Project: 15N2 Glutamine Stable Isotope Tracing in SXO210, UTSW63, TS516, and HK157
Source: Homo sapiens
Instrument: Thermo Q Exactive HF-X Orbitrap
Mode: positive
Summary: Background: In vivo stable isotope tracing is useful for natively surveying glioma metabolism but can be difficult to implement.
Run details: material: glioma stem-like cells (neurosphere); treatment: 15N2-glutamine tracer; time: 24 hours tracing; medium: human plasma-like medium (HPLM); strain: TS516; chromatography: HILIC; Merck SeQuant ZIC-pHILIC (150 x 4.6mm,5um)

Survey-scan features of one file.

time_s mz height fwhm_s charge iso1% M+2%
714 144.927 8.5e5 63 - - -
716 89.071 2.2e6 6 - - -
718 83.060 6.6e5 16 - - -
725 118.086 2.3e6 6 - - -
729 122.081 7.2e6 6 - - -
733 186.034 2.1e6 44 - - -
737 118.086 2.3e6 7 - - -
739 89.071 2.0e6 7 - - -
744 122.081 6.8e6 6 - - -
744 89.071 2.1e6 9 - - -
750 122.081 7.0e6 16 - - -
765 122.081 9.3e6 12 - - -
770 322.076 2.1e6 9 1 7 -
770 360.031 8.7e5 8 1 6 5
771 122.081 8.6e6 14 1 2 -
771 344.058 2.0e6 9 1 7 2
771 84.081 1.6e6 6 1 5 -
773 89.071 2.1e6 7 - - -
774 147.113 6.5e6 19 1 3 -
774 130.086 2.8e6 18 1 3 -
776 89.071 2.2e6 5 - - -
777 84.081 1.8e6 7 - - -
781 118.086 2.5e6 13 - - -
783 122.081 7.5e6 6 - - -
784 89.071 2.3e6 8 - - -
785 122.081 8.3e6 12 - - -
787 84.081 7.0e5 7 - - -
788 122.081 7.4e6 6 - - -
788 89.071 2.2e6 8 - - -
799 122.081 6.9e6 4 - - -
801 122.081 7.7e6 9 - - -
804 118.086 2.7e6 10 - - -
809 186.034 3.7e6 76 - - -
809 89.071 2.3e6 6 - - -
811 175.119 3.9e7 24 1 5 -
811 122.081 8.0e6 13 - - -
815 118.086 2.7e6 12 - - -
818 89.071 2.2e6 10 - - -
821 122.081 7.4e6 8 - - -
825 132.076 1.7e6 5 - - -
826 162.034 6.6e5 42 - - -
827 429.087 6.2e5 287 - - -
829 162.034 6.5e5 5 - - -
834 132.076 9.4e5 4 - - -
835 89.071 2.0e6 8 - - -
836 122.081 8.3e6 7 - - -
836 445.118 1.5e6 347 - - -
841 118.086 2.8e6 16 - - -
846 186.034 4.3e6 60 1 4 -
846 162.034 7.2e5 36 - - -
860 89.071 2.0e6 11 - - -
861 462.145 1.1e6 287 - - -
862 204.044 2.5e6 104 - - -
868 122.081 8.0e6 20 - - -
868 118.086 2.6e6 26 - - -
868 204.044 2.5e6 6 1 5 -
869 89.071 2.2e6 19 1 2 -
905 81.070 7.3e5 7 - - -
912 239.094 3.6e6 51 - - -
925 81.070 1.7e6 12 - - -
926 371.100 1.0e7 29 1 18 14
926 222.083 1.9e6 28 - - -
926 311.133 1.2e6 35 - - -
926 296.101 1.2e6 15 - - -
926 403.178 9.0e5 16 - - -
927 221.084 2.0e7 24 1 3 5
927 295.103 1.1e7 19 1 4 7
927 355.069 3.6e6 29 1 17 12
927 207.032 1.6e6 20 1 4 8
927 137.132 1.5e6 24 - - -
927 114.073 7.5e5 12 - - -
928 369.121 4.0e6 15 1 17 13
930 402.178 5.1e6 15 - - -
930 385.152 3.0e6 15 1 19 -
930 429.087 1.8e6 9 1 24 21
930 223.063 1.4e6 15 - - -
930 463.145 8.5e5 13 - - -
930 162.033 6.3e5 13 1 6 -
931 225.042 2.8e6 15 1 3 -
931 446.118 1.2e6 13 - - -
931 281.050 1.2e6 15 - - -
931 149.044 1.0e6 14 - - -
931 404.175 6.2e5 15 - - -
932 248.058 8.4e5 13 1 4 -
